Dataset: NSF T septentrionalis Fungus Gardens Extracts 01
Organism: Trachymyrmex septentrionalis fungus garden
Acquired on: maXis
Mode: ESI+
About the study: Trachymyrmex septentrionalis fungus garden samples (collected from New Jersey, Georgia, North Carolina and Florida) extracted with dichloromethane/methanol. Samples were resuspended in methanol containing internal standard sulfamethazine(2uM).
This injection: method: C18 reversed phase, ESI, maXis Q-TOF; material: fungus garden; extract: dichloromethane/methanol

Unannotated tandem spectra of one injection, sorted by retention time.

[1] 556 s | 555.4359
190.122[21%] 191.106[9%] 208.135[5%] 209.117[9%] 218.116[7%] 236.127[100%] 237.131[19%] 252.122[5%] 254.142[22%] 255.144[6%] 303.156[4%] 386.228[3%] 391.279[15%] 498.361[4%]

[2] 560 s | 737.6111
236.150[16%] 470.350[8%] 471.353[8%] 472.362[30%] 474.380[32%] 475.379[10%] 498.379[26%] 499.383[13%] 593.544[9%] 597.486[7%] 733.580[24%] 734.589[100%] 735.595[72%] 737.612[50%]

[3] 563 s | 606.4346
190.119[15%] 217.119[32%] 235.129[27%] 258.146[64%] 276.160[100%] 305.153[14%] 322.165[48%] 336.180[53%] 337.186[16%] 364.173[17%] 382.189[16%] 434.293[49%] 448.304[19%] 606.433[61%]

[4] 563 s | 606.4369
190.121[22%] 217.122[42%] 235.130[23%] 236.136[15%] 258.150[42%] 276.158[100%] 322.165[59%] 323.172[15%] 336.181[65%] 364.179[13%] 383.185[14%] 434.293[37%] 494.311[19%] 606.434[50%]

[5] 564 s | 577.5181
206.085[37%] 207.174[44%] 213.109[52%] 239.234[59%] 243.172[37%] 281.173[65%] 297.213[36%] 320.189[37%] 333.220[45%] 519.362[55%] 574.417[59%] 575.413[47%] 575.470[47%] 577.525[100%]

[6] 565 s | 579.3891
229.133[4%] 229.156[4%] 263.103[3%] 281.169[17%] 299.220[5%] 300.211[3%] 322.208[4%] 444.308[3%] 467.259[9%] 533.370[4%] 577.375[9%] 577.453[5%] 577.519[6%] 579.384[100%]

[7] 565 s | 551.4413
198.123[9%] 225.125[100%] 243.133[57%] 245.013[9%] 309.246[9%] 337.252[19%] 355.257[100%] 356.265[14%] 421.311[10%] 439.321[19%] 440.320[9%] 467.385[60%] 468.387[26%] 551.435[15%]

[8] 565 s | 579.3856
195.103[5%] 213.077[4%] 265.246[5%] 281.179[12%] 299.217[5%] 327.228[5%] 466.249[4%] 467.264[10%] 468.264[8%] 523.330[7%] 563.376[4%] 577.377[21%] 577.517[8%] 579.388[100%]

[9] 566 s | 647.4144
235.134[16%] 263.128[20%] 281.139[19%] 299.149[10%] 392.304[8%] 475.266[28%] 476.274[9%] 535.281[19%] 538.344[15%] 587.384[25%] 587.548[8%] 645.449[10%] 645.504[9%] 647.413[100%]

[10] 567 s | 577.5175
177.091[43%] 233.187[32%] 297.128[27%] 345.950[29%] 432.139[38%] 440.349[32%] 462.285[31%] 465.242[57%] 466.250[27%] 467.257[100%] 523.329[26%] 574.407[56%] 575.384[38%] 575.437[34%]

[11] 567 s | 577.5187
191.176[27%] 197.080[64%] 213.075[44%] 221.222[24%] 268.195[26%] 280.163[31%] 298.151[26%] 307.144[24%] 307.230[33%] 408.461[27%] 457.340[26%] 465.245[49%] 467.264[100%] 478.323[30%]

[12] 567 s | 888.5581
220.037[8%] 263.239[5%] 345.172[3%] 578.531[4%] 585.488[100%] 586.491[27%] 587.494[9%] 589.477[5%] 607.487[4%] 633.500[4%] 831.516[5%] 884.687[4%] 885.544[4%] 886.570[4%]

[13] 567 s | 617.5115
182.189[14%] 193.118[13%] 247.245[14%] 267.183[15%] 267.256[16%] 281.176[31%] 294.211[19%] 341.272[14%] 423.194[34%] 447.357[13%] 497.251[14%] 507.333[13%] 615.448[23%] 617.509[100%]

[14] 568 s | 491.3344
206.126[8%] 219.147[37%] 219.211[11%] 267.084[10%] 267.153[22%] 268.194[10%] 273.193[8%] 321.129[10%] 347.182[9%] 359.026[10%] 379.207[100%] 381.233[9%] 489.305[19%] 491.333[63%]

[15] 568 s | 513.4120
247.144[2%] 248.147[1%] 263.165[1%] 267.146[1%] 270.058[2%] 296.148[1%] 297.820[2%] 411.286[2%] 432.228[1%] 448.407[1%] 469.308[1%] 510.365[1%] 511.367[3%] 513.412[100%]

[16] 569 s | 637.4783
223.142[100%] 251.139[40%] 269.149[99%] 329.177[34%] 353.204[55%] 363.266[63%] 381.277[78%] 423.283[69%] 424.289[26%] 441.294[72%] 465.329[82%] 493.398[36%] 553.421[32%] 637.476[38%]

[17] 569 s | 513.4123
183.137[4%] 191.178[3%] 243.163[5%] 263.199[3%] 295.133[5%] 387.223[4%] 389.231[4%] 443.257[3%] 472.116[4%] 487.264[4%] 497.356[4%] 510.502[5%] 511.314[4%] 513.414[100%]

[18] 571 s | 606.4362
217.124[8%] 258.149[6%] 276.159[38%] 304.154[22%] 322.164[100%] 323.169[17%] 388.287[8%] 434.290[24%] 435.297[4%] 494.320[5%] 495.315[4%] 546.408[9%] 547.418[4%] 606.434[38%]

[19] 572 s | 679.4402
237.074[12%] 239.094[47%] 257.106[14%] 294.138[7%] 349.280[7%] 365.299[6%] 537.487[20%] 565.507[8%] 567.314[14%] 619.415[11%] 620.415[6%] 677.429[33%] 677.479[11%] 679.439[100%]

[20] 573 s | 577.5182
182.098[14%] 195.174[16%] 239.242[14%] 263.232[14%] 266.142[18%] 336.142[13%] 381.273[16%] 465.299[18%] 466.289[30%] 474.465[19%] 507.435[15%] 518.386[20%] 575.433[19%] 577.521[100%]

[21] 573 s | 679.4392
221.077[27%] 237.075[29%] 239.090[42%] 257.105[14%] 313.165[10%] 505.273[11%] 537.492[9%] 564.494[13%] 617.509[10%] 618.415[9%] 619.411[26%] 620.410[11%] 677.434[28%] 679.440[100%]

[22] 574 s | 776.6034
184.073[6%] 493.394[6%] 496.363[11%] 497.364[4%] 498.378[11%] 499.390[3%] 591.533[5%] 693.995[7%] 758.592[100%] 759.595[47%] 760.601[14%] 774.513[7%] 774.595[20%] 776.597[6%]

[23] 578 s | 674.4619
250.148[14%] 294.134[95%] 313.272[22%] 335.223[63%] 377.300[15%] 391.282[62%] 421.252[73%] 477.322[28%] 575.498[65%] 576.506[35%] 578.535[18%] 617.510[17%] 671.479[17%] 674.459[100%]

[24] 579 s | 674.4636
293.171[38%] 294.136[97%] 313.272[35%] 335.217[34%] 391.277[23%] 421.255[55%] 422.252[21%] 562.326[38%] 575.504[91%] 576.505[73%] 617.505[32%] 671.418[20%] 671.480[25%] 674.457[100%]

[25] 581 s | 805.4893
171.082[17%] 415.173[67%] 416.176[31%] 471.239[100%] 472.240[41%] 473.250[19%] 527.297[94%] 528.301[16%] 563.232[39%] 621.479[14%] 675.354[23%] 731.405[24%] 732.421[15%] 745.475[16%]

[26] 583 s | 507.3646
193.048[7%] 209.130[6%] 219.144[11%] 239.174[8%] 281.049[9%] 304.106[7%] 307.265[6%] 355.287[8%] 360.002[7%] 395.240[25%] 451.303[6%] 459.338[6%] 505.338[11%] 507.365[100%]

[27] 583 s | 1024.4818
241.929[90%] 259.938[42%] 578.183[40%] 599.505[71%] 600.508[47%] 601.502[30%] 801.367[29%] 858.431[100%] 859.432[64%] 886.423[68%] 900.406[44%] 901.453[39%] 902.400[28%] 914.428[63%]

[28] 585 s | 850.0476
349.177[4%] 355.071[4%] 387.226[7%] 415.220[5%] 429.082[5%] 433.226[4%] 575.496[15%] 577.515[5%] 675.989[6%] 791.582[4%] 808.001[100%] 809.003[14%] 847.552[4%] 847.631[7%]

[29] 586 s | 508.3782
230.122[5%] 260.162[3%] 281.106[5%] 288.161[6%] 330.204[3%] 383.250[5%] 384.255[4%] 393.229[4%] 420.290[3%] 438.300[14%] 439.308[4%] 490.370[14%] 505.345[3%] 508.379[100%]

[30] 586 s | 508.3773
219.154[13%] 256.125[8%] 288.165[9%] 384.247[14%] 393.233[9%] 394.224[11%] 416.819[9%] 438.309[17%] 450.319[10%] 490.373[32%] 491.367[21%] 505.356[12%] 506.364[9%] 508.379[100%]

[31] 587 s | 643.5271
218.198[10%] 223.109[10%] 245.088[9%] 264.121[9%] 266.253[12%] 279.171[8%] 307.127[10%] 325.271[10%] 340.291[14%] 375.263[9%] 525.474[9%] 605.547[10%] 641.568[11%] 643.525[100%]

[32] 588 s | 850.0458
332.147[5%] 415.218[9%] 434.240[5%] 483.277[5%] 575.500[16%] 576.509[4%] 577.527[7%] 675.984[7%] 791.576[6%] 808.002[100%] 809.009[10%] 810.010[4%] 831.626[5%] 846.667[5%]

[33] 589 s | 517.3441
251.045[39%] 252.051[10%] 269.054[6%] 307.110[87%] 307.211[4%] 308.114[22%] 309.104[4%] 325.121[3%] 363.170[100%] 364.171[12%] 365.177[5%] 381.213[4%] 419.239[6%] 515.270[8%]

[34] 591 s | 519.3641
181.052[8%] 241.196[7%] 251.043[12%] 251.169[9%] 270.313[6%] 295.114[8%] 307.109[21%] 307.207[6%] 351.271[6%] 363.186[6%] 380.068[6%] 407.244[48%] 421.316[6%] 519.366[100%]

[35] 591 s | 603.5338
177.088[26%] 179.146[31%] 224.146[26%] 230.000[28%] 265.259[24%] 489.291[38%] 490.316[83%] 492.324[37%] 544.351[24%] 582.317[27%] 600.425[100%] 601.426[97%] 601.549[36%] 603.530[60%]

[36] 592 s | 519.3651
237.151[5%] 251.046[7%] 252.046[5%] 269.059[5%] 295.132[5%] 363.171[6%] 407.239[34%] 408.244[8%] 459.432[5%] 517.344[5%] 517.388[10%] 517.449[6%] 517.507[5%] 519.364[100%]

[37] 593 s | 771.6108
195.004[11%] 332.182[8%] 345.216[15%] 388.243[5%] 468.382[6%] 489.361[6%] 493.389[7%] 515.374[6%] 577.531[7%] 578.517[12%] 579.543[7%] 631.557[7%] 769.527[12%] 771.610[100%]

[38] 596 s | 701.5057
282.275[9%] 294.275[6%] 300.294[3%] 459.326[12%] 487.307[3%] 563.503[27%] 564.506[5%] 589.387[10%] 591.381[3%] 601.522[4%] 603.532[6%] 604.550[5%] 664.623[8%] 701.505[100%]

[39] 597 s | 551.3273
191.109[7%] 201.164[8%] 225.038[7%] 278.181[7%] 282.284[7%] 327.078[32%] 375.741[8%] 383.139[65%] 384.142[26%] 431.500[8%] 439.206[100%] 440.205[65%] 495.271[10%] 549.576[7%]

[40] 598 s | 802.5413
293.093[17%] 309.099[12%] 311.111[53%] 577.516[20%] 597.480[20%] 617.508[12%] 617.544[12%] 619.464[100%] 620.471[31%] 743.464[45%] 744.474[22%] 745.534[12%] 800.542[21%] 802.546[58%]

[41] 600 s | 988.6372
335.157[18%] 378.170[7%] 395.169[15%] 396.176[8%] 433.198[6%] 455.184[8%] 504.264[8%] 928.629[7%] 929.625[8%] 984.736[7%] 985.775[9%] 986.604[17%] 986.772[16%] 988.635[100%]

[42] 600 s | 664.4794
278.145[14%] 295.185[8%] 344.261[7%] 380.203[14%] 440.226[20%] 492.327[15%] 493.335[10%] 508.362[13%] 552.351[100%] 553.347[18%] 554.365[13%] 604.448[8%] 662.664[14%] 664.479[95%]

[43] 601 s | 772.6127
223.062[10%] 225.048[9%] 285.011[22%] 299.062[26%] 341.019[14%] 355.069[67%] 359.029[31%] 371.099[13%] 429.084[12%] 493.389[10%] 515.372[22%] 577.518[12%] 599.502[12%] 772.614[100%]

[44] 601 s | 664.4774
191.007[10%] 316.188[10%] 380.204[16%] 398.222[15%] 440.228[22%] 492.328[29%] 508.383[14%] 549.488[18%] 552.354[100%] 553.357[36%] 563.490[11%] 564.524[11%] 662.478[21%] 664.481[96%]

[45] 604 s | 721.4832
249.076[12%] 267.083[27%] 285.099[17%] 323.150[8%] 350.157[7%] 438.283[8%] 458.345[8%] 461.217[7%] 462.284[8%] 577.520[12%] 579.535[10%] 661.464[11%] 719.469[66%] 721.484[100%]

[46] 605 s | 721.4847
203.179[9%] 221.080[37%] 245.120[10%] 267.085[36%] 308.146[22%] 326.166[11%] 350.146[13%] 438.280[10%] 485.361[12%] 577.514[27%] 579.532[27%] 661.471[30%] 719.479[52%] 721.483[100%]

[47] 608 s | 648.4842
177.087[68%] 193.118[44%] 209.156[19%] 265.176[28%] 286.142[100%] 304.154[27%] 309.204[53%] 337.233[38%] 338.238[18%] 378.226[99%] 379.230[21%] 406.224[30%] 490.348[17%] 648.481[31%]

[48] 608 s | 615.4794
177.088[100%] 178.090[9%] 193.119[75%] 194.122[10%] 197.078[6%] 209.152[8%] 241.068[6%] 249.142[6%] 309.201[23%] 313.270[5%] 337.232[50%] 469.351[22%] 470.357[6%] 497.386[10%]

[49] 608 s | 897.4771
290.041[43%] 308.052[27%] 326.064[100%] 388.175[16%] 406.184[40%] 415.169[25%] 416.234[15%] 563.225[93%] 564.231[21%] 597.485[35%] 619.288[52%] 675.345[47%] 676.354[29%] 695.471[25%]

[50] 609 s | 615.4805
177.088[100%] 178.084[20%] 193.118[94%] 195.066[36%] 197.078[26%] 213.077[20%] 214.075[17%] 223.060[47%] 241.065[44%] 309.199[24%] 337.234[59%] 338.234[29%] 469.352[48%] 497.383[43%]

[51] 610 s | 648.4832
190.122[21%] 245.120[27%] 276.159[20%] 286.144[100%] 287.147[21%] 304.155[68%] 322.164[49%] 350.159[20%] 378.227[74%] 379.232[21%] 406.222[26%] 434.287[22%] 462.282[17%] 648.475[19%]

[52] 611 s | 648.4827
190.122[32%] 240.133[18%] 245.117[25%] 276.159[19%] 286.144[100%] 304.154[57%] 322.164[59%] 350.164[22%] 378.225[67%] 406.225[19%] 434.284[19%] 435.294[19%] 490.350[23%] 648.475[23%]

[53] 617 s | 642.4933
184.059[43%] 193.049[22%] 195.066[21%] 202.073[100%] 211.061[45%] 213.077[48%] 229.071[67%] 268.190[53%] 286.203[27%] 296.189[34%] 297.193[20%] 314.192[72%] 315.199[21%] 426.324[42%]

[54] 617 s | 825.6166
260.162[9%] 288.163[11%] 295.121[26%] 306.170[26%] 316.154[16%] 332.150[36%] 333.151[11%] 334.164[100%] 335.167[19%] 352.175[70%] 770.561[10%] 823.576[10%] 823.633[10%] 825.607[23%]

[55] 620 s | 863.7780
308.292[44%] 351.299[74%] 352.296[24%] 369.314[43%] 371.327[84%] 372.342[10%] 589.525[12%] 607.544[100%] 608.544[29%] 625.552[48%] 626.550[13%] 717.436[12%] 861.564[15%] 861.659[12%]

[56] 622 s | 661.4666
199.082[6%] 279.191[10%] 297.230[6%] 377.188[6%] 465.023[6%] 477.324[21%] 478.324[8%] 489.319[7%] 549.338[16%] 550.336[9%] 658.480[6%] 659.510[7%] 659.605[6%] 661.465[100%]

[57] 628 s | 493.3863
220.149[3%] 269.136[43%] 270.136[5%] 298.918[3%] 381.258[75%] 382.267[25%] 383.253[4%] 383.283[3%] 409.797[4%] 431.324[3%] 473.409[3%] 490.496[2%] 490.555[3%] 493.385[100%]

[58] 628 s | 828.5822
172.114[17%] 313.272[100%] 317.227[18%] 334.163[19%] 337.275[76%] 338.280[22%] 350.194[19%] 389.200[21%] 477.319[54%] 478.323[19%] 575.510[49%] 658.515[22%] 825.602[16%] 826.596[30%]

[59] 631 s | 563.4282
213.161[10%] 227.965[13%] 282.277[32%] 310.307[32%] 389.381[14%] 409.343[11%] 450.319[10%] 451.307[16%] 531.453[10%] 561.320[21%] 561.423[35%] 561.519[11%] 561.562[13%] 563.423[100%]

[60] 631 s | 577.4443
207.169[18%] 225.181[26%] 253.178[58%] 256.982[15%] 269.176[22%] 285.223[15%] 465.324[27%] 467.329[15%] 517.426[35%] 574.509[29%] 575.407[31%] 575.452[25%] 575.489[32%] 577.438[100%]

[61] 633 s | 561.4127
235.168[9%] 254.938[7%] 267.161[8%] 282.282[11%] 337.162[46%] 449.288[100%] 450.293[33%] 451.288[18%] 486.344[7%] 505.269[7%] 558.491[12%] 559.399[10%] 559.511[28%] 561.411[98%]

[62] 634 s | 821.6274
221.089[27%] 277.157[18%] 303.200[21%] 306.152[18%] 345.216[100%] 346.230[22%] 390.284[19%] 436.290[25%] 503.403[19%] 761.595[21%] 762.600[19%] 819.545[18%] 819.608[17%] 819.670[27%]

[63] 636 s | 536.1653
239.094[11%] 281.052[41%] 282.282[29%] 283.041[13%] 283.285[13%] 299.062[100%] 300.062[24%] 301.059[19%] 344.983[26%] 359.027[14%] 360.031[11%] 415.037[11%] 416.041[10%] 534.391[10%]

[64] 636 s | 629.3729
209.130[3%] 265.194[13%] 268.989[4%] 280.234[5%] 281.052[3%] 300.310[3%] 355.070[4%] 359.026[5%] 390.327[3%] 440.195[4%] 469.376[3%] 516.343[3%] 626.666[3%] 629.369[100%]

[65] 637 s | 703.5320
177.089[48%] 178.086[10%] 193.117[30%] 265.176[92%] 266.185[12%] 337.233[100%] 338.244[19%] 342.018[10%] 355.070[10%] 380.232[11%] 497.374[13%] 550.409[14%] 563.508[21%] 594.399[20%]

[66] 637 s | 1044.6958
259.259[5%] 293.211[5%] 365.114[5%] 366.123[5%] 395.185[5%] 432.210[11%] 450.224[6%] 506.268[8%] 560.298[6%] 937.688[5%] 966.656[5%] 1011.737[5%] 1042.680[20%] 1044.699[100%]

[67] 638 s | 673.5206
177.089[63%] 178.087[6%] 193.118[42%] 239.091[6%] 265.176[60%] 337.235[100%] 338.235[24%] 353.266[18%] 425.321[16%] 497.379[17%] 498.384[8%] 575.498[16%] 576.503[11%] 671.503[7%]

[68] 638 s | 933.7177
277.218[8%] 363.356[7%] 491.374[12%] 531.397[7%] 575.512[12%] 640.499[7%] 869.618[19%] 929.740[7%] 930.633[8%] 930.711[14%] 931.134[13%] 931.648[14%] 931.725[19%] 933.715[100%]

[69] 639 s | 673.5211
177.088[81%] 178.092[11%] 193.118[30%] 265.175[63%] 266.175[9%] 313.269[11%] 337.237[100%] 338.231[19%] 353.260[11%] 425.322[20%] 497.382[30%] 575.502[32%] 576.498[22%] 671.514[9%]

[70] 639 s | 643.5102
177.089[100%] 177.127[4%] 178.089[5%] 193.119[65%] 194.121[12%] 265.175[9%] 268.194[7%] 337.235[81%] 338.236[12%] 353.263[10%] 497.379[36%] 498.379[5%] 513.375[3%] 587.539[4%]

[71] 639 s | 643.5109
177.088[100%] 178.087[6%] 179.108[5%] 193.119[93%] 194.119[9%] 209.151[4%] 265.174[10%] 337.236[93%] 338.233[14%] 353.262[11%] 355.238[4%] 409.291[4%] 497.380[58%] 498.380[16%]

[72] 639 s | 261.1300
184.103[19%] 209.121[12%] 210.880[3%] 261.131[100%]

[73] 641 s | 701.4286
225.054[4%] 247.237[4%] 265.184[4%] 300.060[5%] 341.014[5%] 343.066[4%] 470.381[5%] 483.293[4%] 573.500[6%] 589.544[4%] 603.518[4%] 637.477[6%] 681.537[5%] 701.432[100%]

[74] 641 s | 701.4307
224.050[7%] 239.239[6%] 353.263[6%] 359.026[6%] 553.946[6%] 563.501[6%] 569.328[7%] 578.514[6%] 637.487[12%] 638.478[6%] 640.507[6%] 699.543[5%] 699.662[10%] 701.425[100%]

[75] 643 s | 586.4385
306.124[2%] 332.296[2%] 362.185[7%] 363.187[3%] 418.250[25%] 458.166[2%] 474.312[100%] 475.318[29%] 476.316[4%] 530.374[26%] 531.325[2%] 531.377[7%] 584.535[2%] 586.441[5%]

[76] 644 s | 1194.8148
563.228[49%] 619.295[34%] 675.352[43%] 676.367[39%] 729.292[100%] 730.289[43%] 731.414[84%] 732.421[78%] 733.424[33%] 785.347[91%] 841.417[67%] 842.416[43%] 897.473[52%] 1194.817[51%]

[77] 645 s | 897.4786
415.179[16%] 457.177[7%] 513.257[6%] 563.229[100%] 564.227[37%] 565.226[11%] 619.293[56%] 620.294[13%] 621.302[8%] 675.353[44%] 676.364[14%] 711.278[8%] 731.409[13%] 732.432[6%]

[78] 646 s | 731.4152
206.120[20%] 236.148[15%] 279.135[17%] 305.174[15%] 391.260[92%] 458.360[14%] 472.358[78%] 498.379[23%] 521.389[38%] 564.259[20%] 569.317[29%] 651.533[15%] 728.981[17%] 731.416[100%]

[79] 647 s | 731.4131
221.130[16%] 236.146[25%] 249.116[16%] 279.135[21%] 391.258[53%] 455.362[21%] 472.361[100%] 474.392[34%] 496.372[20%] 498.373[46%] 499.382[24%] 623.462[16%] 651.552[19%] 731.411[44%]

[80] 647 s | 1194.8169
620.298[41%] 675.348[50%] 729.293[100%] 730.303[47%] 731.297[36%] 731.410[56%] 732.422[33%] 785.351[78%] 786.356[62%] 841.417[67%] 842.426[38%] 843.545[31%] 897.466[34%] 898.485[35%]

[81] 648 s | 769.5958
236.158[11%] 239.095[28%] 263.244[11%] 265.070[26%] 267.086[45%] 283.081[22%] 285.099[46%] 307.073[14%] 577.516[14%] 680.506[11%] 734.593[21%] 736.599[13%] 766.164[17%] 769.596[100%]

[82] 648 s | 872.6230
216.123[3%] 275.208[2%] 318.164[2%] 325.136[3%] 362.157[8%] 381.178[4%] 420.200[3%] 733.535[3%] 760.489[3%] 761.492[4%] 812.604[4%] 813.584[3%] 870.602[19%] 872.622[100%]

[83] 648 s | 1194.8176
563.228[57%] 619.286[31%] 675.350[74%] 729.286[64%] 731.413[74%] 732.422[62%] 785.349[84%] 786.353[77%] 788.470[27%] 841.414[100%] 842.411[42%] 897.474[35%] 898.480[34%] 1194.818[50%]

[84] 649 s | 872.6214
290.173[3%] 323.108[3%] 325.130[2%] 362.158[3%] 363.166[4%] 758.482[2%] 760.491[2%] 812.601[5%] 812.665[2%] 813.609[2%] 815.623[2%] 869.713[2%] 870.617[9%] 872.621[100%]

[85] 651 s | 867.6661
272.163[9%] 316.152[10%] 334.169[13%] 344.146[7%] 360.143[21%] 362.158[100%] 363.165[19%] 378.156[12%] 380.168[63%] 381.175[8%] 436.233[11%] 809.586[6%] 812.599[6%] 864.603[6%]

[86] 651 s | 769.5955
195.002[24%] 219.068[13%] 221.081[15%] 265.071[35%] 267.088[47%] 497.383[43%] 515.367[17%] 575.509[12%] 577.529[20%] 578.541[13%] 599.508[21%] 735.608[16%] 767.527[12%] 769.596[100%]

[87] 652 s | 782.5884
184.072[82%] 195.000[14%] 227.129[21%] 483.376[18%] 509.386[30%] 510.381[14%] 577.514[25%] 591.544[17%] 695.524[100%] 696.524[44%] 697.520[31%] 778.553[19%] 779.555[13%] 782.587[35%]

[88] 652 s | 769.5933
265.071[16%] 267.087[40%] 285.096[16%] 480.323[15%] 487.343[11%] 497.383[52%] 498.385[11%] 551.499[30%] 577.514[24%] 579.531[10%] 734.597[19%] 736.590[12%] 750.578[11%] 769.594[100%]

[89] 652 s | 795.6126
195.006[14%] 247.059[9%] 265.246[8%] 393.264[7%] 509.390[7%] 511.277[8%] 537.314[17%] 538.305[8%] 577.514[6%] 637.401[6%] 738.495[6%] 791.584[14%] 793.544[100%] 795.613[64%]

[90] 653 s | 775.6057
194.999[9%] 225.106[5%] 265.079[5%] 267.088[15%] 285.094[6%] 355.069[5%] 497.390[7%] 498.396[6%] 512.371[6%] 519.367[13%] 577.523[4%] 773.578[5%] 773.624[6%] 775.606[100%]

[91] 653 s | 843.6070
350.209[17%] 506.381[22%] 573.414[21%] 577.505[22%] 689.478[18%] 696.529[33%] 697.517[19%] 705.500[18%] 761.587[16%] 783.598[21%] 784.596[25%] 809.579[27%] 841.631[25%] 843.610[100%]
